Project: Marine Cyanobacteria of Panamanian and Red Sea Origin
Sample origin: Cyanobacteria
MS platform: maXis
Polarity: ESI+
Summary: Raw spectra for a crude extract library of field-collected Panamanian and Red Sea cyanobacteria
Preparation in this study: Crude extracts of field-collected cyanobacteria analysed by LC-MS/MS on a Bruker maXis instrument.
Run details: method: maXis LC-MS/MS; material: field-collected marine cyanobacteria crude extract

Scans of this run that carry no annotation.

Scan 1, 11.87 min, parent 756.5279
mz,intensity
163.076,48
181.050,43
184.075,56
187.087,38
247.226,43
253.073,45
254.078,56
259.100,49
281.059,47
296.114,44
320.147,35
334.164,58
359.228,43
383.205,70
408.234,37
409.242,40
411.197,38
524.362,34
535.337,37
538.370,40
627.395,35
647.465,73
648.458,53
649.477,37
696.510,41
754.557,100
754.674,32
756.530,80

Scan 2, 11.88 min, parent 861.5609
mz,intensity
163.112,19
267.119,9
360.179,10
415.175,100
416.178,24
471.237,68
472.241,25
527.301,95
528.306,29
529.303,10
563.226,13
581.236,15
583.362,11
619.289,13
620.299,10
637.299,24
638.304,18
675.353,14
676.357,11
693.364,56
694.367,31
731.415,20
732.419,15
749.427,59
750.432,24
751.436,12
859.543,10
861.553,31

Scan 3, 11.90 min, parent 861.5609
mz,intensity
149.060,14
163.112,13
219.175,12
267.122,8
314.174,6
365.193,5
415.175,100
416.180,24
417.181,6
471.238,90
472.240,29
527.301,86
528.306,26
529.306,6
563.229,8
583.365,7
619.290,11
637.299,19
638.305,7
675.351,16
693.365,30
694.369,13
731.413,13
749.424,30
750.425,11
800.533,5
858.532,5
861.550,10

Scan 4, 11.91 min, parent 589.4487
mz,intensity
127.042,5
151.039,4
155.039,4
156.079,4
193.049,10
199.091,6
211.058,6
358.255,4
367.138,5
368.213,4
392.242,4
393.241,6
419.238,6
421.245,4
463.300,5
479.262,7
480.267,5
515.345,20
516.355,6
517.346,5
531.361,7
546.390,100
547.393,33
548.386,13
549.395,4
586.533,7
587.408,8
587.538,14

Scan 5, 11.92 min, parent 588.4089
mz,intensity
105.069,1
156.077,1
186.086,1
199.091,1
211.058,2
285.133,1
351.155,1
358.254,1
359.263,1
392.243,2
393.250,1
419.240,1
420.246,1
463.298,1
479.263,1
515.352,4
516.353,1
517.348,1
544.369,1
546.391,25
547.393,8
548.390,3
549.393,1
585.432,1
585.498,1
586.434,1
586.530,2
588.403,100

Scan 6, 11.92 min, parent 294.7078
mz,intensity
146.050,2
152.052,2
153.057,1
196.121,1
203.809,2
223.133,3
251.177,2
258.179,2
265.082,1
267.196,2
273.700,29
274.201,16
274.704,5
281.115,1
293.185,2
294.706,100

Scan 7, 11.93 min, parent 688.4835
mz,intensity
177.092,8
187.075,10
189.093,7
205.086,28
206.087,6
215.073,9
223.096,19
233.080,36
251.092,100
252.093,14
269.102,54
270.105,7
308.150,10
325.162,17
404.206,8
437.285,6
459.268,10
516.328,8
519.293,17
571.400,8
576.351,15
577.353,6
579.313,11
628.452,6
631.414,26
632.422,9
686.459,18
688.475,65

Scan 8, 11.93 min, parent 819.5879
mz,intensity
144.079,6
146.116,4
147.121,4
262.200,6
299.068,4
316.159,6
370.153,5
374.114,4
395.237,6
409.325,6
463.298,4
520.314,5
543.157,4
647.369,5
648.391,4
739.657,4
773.533,4
776.525,4
805.548,5
815.495,5
815.541,6
816.508,7
816.639,10
816.790,4
817.434,10
817.511,10
817.648,6
819.582,100

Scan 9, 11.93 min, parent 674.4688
mz,intensity
105.071,15
179.094,10
203.111,11
208.136,9
250.143,17
251.096,21
252.094,14
284.298,14
293.176,13
294.133,56
309.131,11
335.220,10
391.281,10
399.137,14
421.259,23
422.255,10
477.319,22
478.332,12
499.349,12
529.363,11
611.468,13
656.519,15
670.494,10
671.489,16
671.559,14
672.543,15
672.596,15
674.462,100

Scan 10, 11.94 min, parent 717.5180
mz,intensity
146.115,4
171.102,6
178.137,6
206.138,5
215.140,7
230.127,7
263.250,7
325.167,6
332.094,5
335.226,5
337.291,6
381.158,5
422.343,6
477.205,9
534.265,5
591.348,7
607.344,16
664.389,5
713.487,6
713.588,7
714.373,7
714.495,6
714.554,10
714.588,10
714.644,5
715.514,9
715.615,7
717.513,100

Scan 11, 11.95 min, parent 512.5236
mz,intensity
105.070,2
109.100,2
137.065,3
177.785,2
236.243,4
250.253,4
251.252,3
254.251,4
273.697,4
287.256,3
375.215,3
390.323,3
435.337,2
440.428,4
441.426,2
442.437,7
443.445,2
444.461,5
445.462,2
446.466,3
465.378,4
466.391,3
489.262,2
495.451,2
509.257,3
510.410,3
510.503,55
512.518,100

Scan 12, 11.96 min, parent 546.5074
mz,intensity
85.033,2
105.069,8
135.118,2
193.174,2
203.188,2
205.194,2
210.185,5
210.219,2
236.244,2
260.239,3
282.281,3
366.299,3
419.275,5
440.420,3
460.279,2
512.430,3
526.480,6
527.484,5
529.403,2
530.450,3
531.498,2
543.382,3
543.445,2
543.576,2
544.239,2
544.397,3
544.490,34
546.502,100

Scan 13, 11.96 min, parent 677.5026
mz,intensity
124.884,4
138.068,6
139.076,4
217.104,6
249.135,5
250.143,4
293.168,5
299.059,4
306.139,6
335.126,4
335.221,5
341.293,5
349.870,4
395.340,4
408.148,5
421.260,4
664.461,5
673.485,9
673.593,7
673.874,5
674.364,5
674.467,29
674.596,11
674.863,5
675.469,25
675.552,10
675.678,4
677.495,100

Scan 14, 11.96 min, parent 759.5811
mz,intensity
109.104,5
184.072,11
199.110,5
238.113,6
275.127,5
279.213,6
299.063,7
301.074,5
317.224,4
355.070,5
366.263,6
389.725,5
410.256,5
535.310,6
536.324,7
588.401,5
647.451,32
648.454,6
649.454,5
755.529,6
755.689,4
756.491,4
756.528,12
756.655,6
757.489,12
757.546,11
757.611,8
759.572,100

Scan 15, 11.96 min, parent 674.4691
mz,intensity
136.065,11
139.079,9
146.113,13
208.136,13
211.085,9
250.141,15
251.089,11
269.103,14
293.173,34
294.134,21
327.184,13
335.222,9
411.211,9
421.256,10
456.286,12
512.510,12
562.333,9
610.464,13
670.584,9
671.360,10
671.483,10
671.531,16
671.597,16
672.434,9
672.508,15
672.577,20
672.643,8
674.472,100

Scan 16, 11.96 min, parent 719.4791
mz,intensity
153.165,9
161.130,9
213.098,8
264.187,8
299.061,12
317.202,8
410.207,10
437.214,11
469.326,9
477.213,9
495.228,9
549.350,11
557.538,9
579.813,9
589.329,11
598.499,10
607.343,16
608.354,8
609.347,13
715.451,9
715.531,19
715.605,11
716.499,13
716.602,14
716.684,10
717.511,24
717.567,16
719.473,100

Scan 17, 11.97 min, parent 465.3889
mz,intensity
119.090,2
127.916,2
168.081,3
182.097,2
196.073,3
210.127,3
224.145,3
237.113,3
240.142,1
241.132,3
250.158,5
251.165,2
280.211,4
294.214,2
308.201,17
309.206,6
319.142,2
321.247,3
322.253,6
323.264,2
336.273,3
353.258,10
354.259,2
392.334,2
420.328,8
421.330,3
424.448,1
465.385,100

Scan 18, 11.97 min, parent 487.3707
mz,intensity
123.837,2
169.048,5
177.160,2
187.066,3
211.170,2
295.716,3
416.279,3
416.425,4
417.269,2
469.421,2
484.432,2
484.490,4
485.342,5
485.492,5
487.367,100

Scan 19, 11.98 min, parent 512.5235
mz,intensity
224.240,4
236.240,4
238.251,3
250.254,3
273.696,2
276.200,2
294.712,2
295.207,2
308.200,6
420.327,2
440.424,3
441.436,3
442.444,10
443.443,3
444.458,7
451.037,2
465.218,2
465.388,6
476.447,2
494.450,4
495.448,2
496.475,3
509.491,2
510.251,5
510.400,2
510.503,35
510.565,5
512.519,100

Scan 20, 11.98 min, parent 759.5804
mz,intensity
184.071,11
281.057,6
286.193,3
299.060,3
317.210,4
383.929,4
448.502,4
463.294,3
535.327,6
574.387,3
574.538,4
587.387,3
606.406,3
647.387,3
647.456,8
648.448,5
656.426,4
697.437,3
697.539,4
755.391,4
755.549,4
755.611,4
756.525,5
757.394,3
757.491,4
757.571,4
757.621,6
759.574,100

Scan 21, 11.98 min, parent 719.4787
mz,intensity
143.114,6
145.098,6
167.068,6
184.076,7
206.117,6
226.195,7
249.068,8
264.266,6
279.745,6
282.274,9
299.055,11
437.206,9
438.217,8
467.256,9
477.212,8
481.247,6
535.356,7
547.330,6
556.535,13
607.348,19
608.362,9
645.398,7
715.487,6
716.548,11
716.584,8
717.508,16
717.572,8
719.473,100

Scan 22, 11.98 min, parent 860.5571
mz,intensity
105.072,8
167.107,9
275.129,15
287.170,10
296.159,13
314.178,11
324.143,10
324.173,9
332.189,17
342.176,10
358.173,8
360.184,11
397.304,12
415.174,9
416.182,13
471.241,10
527.300,21
572.410,8
605.411,9
637.304,12
675.365,8
740.508,9
741.508,8
786.547,9
800.531,10
858.534,24
858.648,8
860.548,100

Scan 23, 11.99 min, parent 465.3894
mz,intensity
168.081,7
169.082,1
182.096,1
196.076,3
210.128,1
223.138,1
224.144,3
225.145,1
237.115,2
241.134,4
250.161,6
251.160,2
280.207,3
308.202,27
309.205,7
321.245,4
322.252,7
323.257,1
336.268,1
337.273,2
353.258,10
354.261,3
392.332,4
393.333,2
394.293,1
420.328,10
421.332,6
465.385,100

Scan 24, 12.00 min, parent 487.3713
mz,intensity
141.055,2
149.130,2
157.054,2
169.050,5
187.059,1
206.055,2
211.173,1
243.120,3
343.327,2
400.171,2
416.275,3
416.425,3
417.428,1
484.401,2
484.489,3
485.232,2
485.353,2
485.427,2
485.493,2
485.856,1
487.366,100

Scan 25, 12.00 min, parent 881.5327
mz,intensity
192.142,3
217.103,5
264.186,3
281.052,3
309.165,12
310.167,3
323.699,3
397.178,5
422.184,4
424.324,3
493.274,7
595.343,13
623.405,3
683.365,5
684.356,5
685.375,3
779.453,10
780.459,8
781.454,4
785.470,3
877.520,3
878.513,3
878.562,5
878.723,3
879.567,4
879.667,3
879.831,3
881.523,100

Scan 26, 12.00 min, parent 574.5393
mz,intensity
103.078,10
105.070,8
108.082,9
118.066,9
147.117,5
150.025,7
159.114,8
163.142,6
177.168,7
195.100,8
280.140,9
299.064,10
336.201,9
420.320,7
443.093,8
465.378,8
466.374,6
467.390,6
501.518,9
554.418,10
555.418,16
558.505,12
571.422,17
571.508,7
572.397,11
572.519,89
574.535,100

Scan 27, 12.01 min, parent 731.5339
mz,intensity
105.072,6
146.060,5
146.118,11
155.093,5
173.101,5
205.086,7
271.142,6
282.318,5
299.066,7
347.178,5
353.255,5
388.086,7
402.229,4
412.288,5
415.671,5
521.424,5
561.343,7
622.399,5
648.587,5
674.463,6
719.933,6
727.480,5
727.570,5
728.643,10
729.391,9
729.505,5
729.612,12
731.526,100

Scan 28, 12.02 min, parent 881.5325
mz,intensity
183.117,6
217.109,14
223.068,6
225.081,5
294.214,6
309.167,8
334.151,6
342.175,6
368.141,5
406.174,5
446.188,6
465.391,6
489.372,6
493.280,6
590.402,6
591.248,6
595.354,10
666.481,5
779.455,9
782.476,9
818.550,5
877.516,10
878.568,13
878.671,9
878.901,5
879.547,12
879.658,8
881.524,100

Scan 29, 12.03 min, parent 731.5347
mz,intensity
146.119,14
161.140,5
181.059,5
181.150,5
206.093,5
211.099,5
269.205,5
281.055,5
282.142,5
282.185,6
332.141,5
385.146,7
437.918,5
561.377,5
621.371,7
622.387,5
659.396,5
686.457,5
726.374,7
727.580,7
728.490,8
728.630,16
728.922,5
729.032,5
729.402,5
729.575,11
729.645,9
731.529,100

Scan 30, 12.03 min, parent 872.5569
mz,intensity
280.170,8
309.280,6
326.174,9
328.197,6
331.157,5
340.210,5
344.187,9
372.181,21
390.188,13
408.188,5
423.258,5
446.249,5
506.287,5
575.397,5
605.406,8
619.431,5
641.406,7
697.463,6
756.457,5
792.571,6
812.525,15
813.546,13
814.556,7
815.551,5
869.578,5
870.485,6
870.610,10
872.550,100

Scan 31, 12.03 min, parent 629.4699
mz,intensity
105.069,42
123.109,43
134.095,51
141.172,48
145.069,50
156.075,40
161.055,45
225.075,80
281.137,47
324.264,56
338.740,40
359.233,44
411.272,50
414.319,55
414.373,42
468.404,49
510.547,65
523.409,61
524.425,37
573.517,38
611.521,78
614.547,46
626.435,38
626.567,100
627.314,48
627.435,72
627.559,92
627.896,41

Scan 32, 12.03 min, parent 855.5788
mz,intensity
293.173,11
294.156,8
323.213,12
333.171,8
341.275,10
351.211,9
370.220,9
378.176,12
387.234,15
393.188,9
415.225,13
421.252,47
433.227,9
447.266,10
477.319,11
507.284,10
516.328,22
573.398,8
639.397,10
688.488,9
692.440,9
722.440,8
792.574,16
851.570,14
852.576,9
852.647,14
853.567,16
855.570,100

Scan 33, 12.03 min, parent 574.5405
mz,intensity
147.120,5
151.124,6
216.113,6
262.102,4
264.275,9
280.114,7
294.706,6
295.170,5
336.198,6
392.243,6
428.229,7
440.417,5
465.384,7
466.386,8
468.453,5
470.468,7
473.454,7
527.432,6
555.408,6
555.440,6
571.369,6
571.410,10
571.499,9
571.594,12
572.305,6
572.403,9
572.520,25
574.534,100

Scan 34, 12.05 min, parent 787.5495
mz,intensity
184.071,14
245.116,9
275.094,8
300.157,19
305.152,8
318.166,14
319.171,11
328.156,13
346.165,15
347.166,8
364.185,16
420.233,8
431.253,8
458.241,8
593.423,8
605.423,10
666.471,8
674.384,11
705.548,11
726.490,14
727.515,23
728.538,13
730.479,9
752.607,8
784.603,9
785.510,12
785.575,20
787.541,100

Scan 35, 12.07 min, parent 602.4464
mz,intensity
133.064,8
151.077,4
161.059,19
179.070,31
189.054,15
190.055,4
197.081,7
207.065,50
208.070,4
225.076,100
226.078,11
281.138,5
299.149,10
321.130,8
378.189,8
411.275,13
412.273,4
433.255,36
434.259,9
489.319,4
490.311,13
491.317,7
493.274,19
523.401,5
545.382,32
546.383,6
600.423,21
602.439,68

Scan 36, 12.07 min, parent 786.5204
mz,intensity
122.095,5
263.127,4
272.161,6
282.148,8
283.149,5
299.056,5
300.159,15
318.171,16
328.152,4
346.165,31
362.238,5
364.172,8
420.230,6
435.283,5
531.297,7
554.348,6
593.410,4
614.364,9
674.385,5
705.541,6
726.492,13
727.515,16
728.518,11
783.441,8
783.654,6
783.690,9
784.667,5
786.511,100

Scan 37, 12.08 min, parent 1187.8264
mz,intensity
225.074,4
602.439,7
603.438,6
605.401,100
606.406,38
607.409,12

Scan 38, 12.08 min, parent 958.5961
mz,intensity
145.100,11
178.124,7
225.074,10
274.141,7
274.187,7
352.184,8
370.200,9
380.173,13
416.206,8
427.261,7
435.209,8
445.125,7
464.314,9
580.401,7
606.403,7
705.478,8
779.515,8
786.446,7
840.568,7
898.550,13
899.591,31
900.594,10
954.636,13
955.539,7
955.610,8
955.707,12
956.612,11
958.585,100

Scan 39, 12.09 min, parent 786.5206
mz,intensity
184.073,6
254.156,6
282.146,5
291.163,2
300.160,10
310.142,3
318.169,7
319.172,7
328.155,7
346.164,19
347.170,5
364.175,4
402.232,3
481.278,3
531.287,3
554.335,3
593.416,3
614.366,6
615.379,4
666.467,5
674.388,3
675.387,3
675.425,3
705.544,3
726.491,15
727.500,8
728.504,3
786.511,100

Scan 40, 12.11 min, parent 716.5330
mz,intensity
124.074,7
128.106,6
168.103,7
173.138,6
182.080,8
191.187,6
236.084,11
238.081,8
285.092,7
297.093,8
299.058,7
325.089,7
368.202,6
410.270,6
611.464,9
630.397,6
647.256,6
673.570,6
712.541,6
712.643,6
713.337,8
713.516,12
713.572,12
714.508,10
714.555,10
714.623,11
714.706,9
716.529,100

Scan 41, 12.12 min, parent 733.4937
mz,intensity
146.120,7
161.059,9
233.084,12
235.102,9
279.087,11
280.271,7
281.088,13
299.067,9
397.114,7
412.781,8
449.211,16
455.321,10
510.385,7
561.342,27
563.352,9
568.481,9
587.423,7
604.453,9
618.390,11
621.353,10
622.362,7
624.384,8
673.455,25
674.468,9
730.525,26
730.600,18
731.526,20
733.486,100

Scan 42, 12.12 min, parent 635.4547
mz,intensity
185.225,6
201.186,6
211.150,5
229.165,5
259.169,5
292.218,6
299.063,8
376.383,5
405.360,6
411.207,9
417.271,5
521.313,13
522.306,6
523.321,11
524.334,8
564.793,6
590.537,7
600.600,6
618.542,11
618.609,17
632.453,5
632.522,8
632.575,8
632.617,9
633.432,47
633.544,15
633.611,13
635.451,100

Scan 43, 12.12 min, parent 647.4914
mz,intensity
165.092,5
193.192,9
223.817,5
262.256,20
263.254,7
280.268,7
283.148,6
299.064,9
328.230,5
346.271,7
435.267,6
436.264,5
526.391,6
612.598,6
613.615,5
626.578,6
630.557,6
630.622,20
631.574,9
631.620,9
632.604,6
643.645,7
644.476,28
644.560,14
644.612,10
645.484,18
645.580,9
647.486,100

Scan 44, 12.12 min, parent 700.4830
mz,intensity
124.088,6
221.082,6
242.195,7
246.154,11
256.132,8
256.267,6
262.251,15
263.253,7
274.144,6
282.279,6
302.136,6
320.147,20
321.158,11
346.162,9
416.205,6
518.490,8
519.488,9
528.334,7
529.329,7
640.454,9
641.453,11
680.549,23
681.543,7
696.606,6
697.491,7
698.525,7
698.602,9
700.475,100

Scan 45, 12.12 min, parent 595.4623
mz,intensity
133.083,9
218.120,9
219.123,8
220.100,8
225.076,19
234.118,9
236.127,10
238.139,7
264.124,23
282.135,11
338.195,19
338.340,7
350.127,8
376.172,10
394.255,7
406.193,16
441.324,7
506.392,9
531.431,9
536.446,9
558.553,9
576.575,8
592.395,8
592.514,10
592.556,14
593.397,13
593.576,16
595.456,100

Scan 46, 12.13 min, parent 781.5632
mz,intensity
254.153,17
272.164,19
273.153,13
282.151,34
300.159,69
318.171,38
319.171,10
328.155,43
346.165,100
347.169,14
364.174,13
420.239,33
442.226,13
480.264,10
532.368,17
554.343,18
592.381,12
614.366,28
615.365,10
666.473,20
670.430,12
674.387,12
704.502,11
726.492,71
727.498,11
779.572,26
779.695,14
781.554,30

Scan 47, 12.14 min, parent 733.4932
mz,intensity
146.119,7
147.119,7
163.148,5
217.090,5
253.072,5
261.074,4
279.085,8
299.065,6
449.213,17
477.304,5
506.269,9
509.235,7
511.301,4
561.340,13
562.344,7
563.344,5
564.350,5
604.457,7
618.412,9
621.364,9
622.364,5
623.364,6
673.467,16
674.461,4
730.527,29
731.526,16
731.594,15
733.487,100

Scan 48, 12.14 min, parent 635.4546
mz,intensity
134.095,8
173.130,6
177.116,6
250.256,7
276.187,6
279.049,6
311.300,7
361.213,6
409.184,17
455.771,6
508.490,7
513.381,6
521.308,19
522.312,7
523.321,6
524.331,10
535.458,6
549.349,6
615.525,7
618.546,7
619.538,10
632.443,7
632.507,7
632.560,7
633.433,68
633.539,12
633.612,21
635.449,100

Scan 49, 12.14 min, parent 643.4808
mz,intensity
105.070,3
174.076,4
209.139,4
260.232,3
280.268,4
283.028,3
283.181,4
326.316,5
330.247,5
399.260,4
418.130,4
553.300,3
563.380,4
567.433,3
596.320,4
606.538,5
626.584,3
627.514,5
627.592,4
628.346,3
639.563,3
640.508,3
640.570,8
640.634,5
641.335,8
641.457,11
641.566,12
643.474,100

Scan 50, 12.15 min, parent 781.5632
mz,intensity
184.073,11
254.152,24
256.166,9
272.166,21
273.149,16
282.152,38
291.157,10
300.160,67
310.143,12
318.170,33
328.157,27
346.165,100
347.171,20
364.175,15
402.221,10
420.239,31
421.245,14
442.216,11
532.371,11
554.347,12
592.380,14
594.397,9
614.364,30
666.470,15
674.387,18
726.487,61
727.496,12
779.570,23

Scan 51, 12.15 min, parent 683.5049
mz,intensity
214.131,15
243.156,9
264.268,16
288.120,10
290.131,9
301.065,9
306.136,16
334.216,11
335.215,33
430.304,10
431.247,11
464.316,9
486.352,11
514.323,13
519.363,52
520.368,32
571.366,21
572.365,9
574.341,10
626.438,14
627.449,9
628.457,10
668.531,9
680.510,18
681.457,14
681.511,14
681.598,25
683.495,100
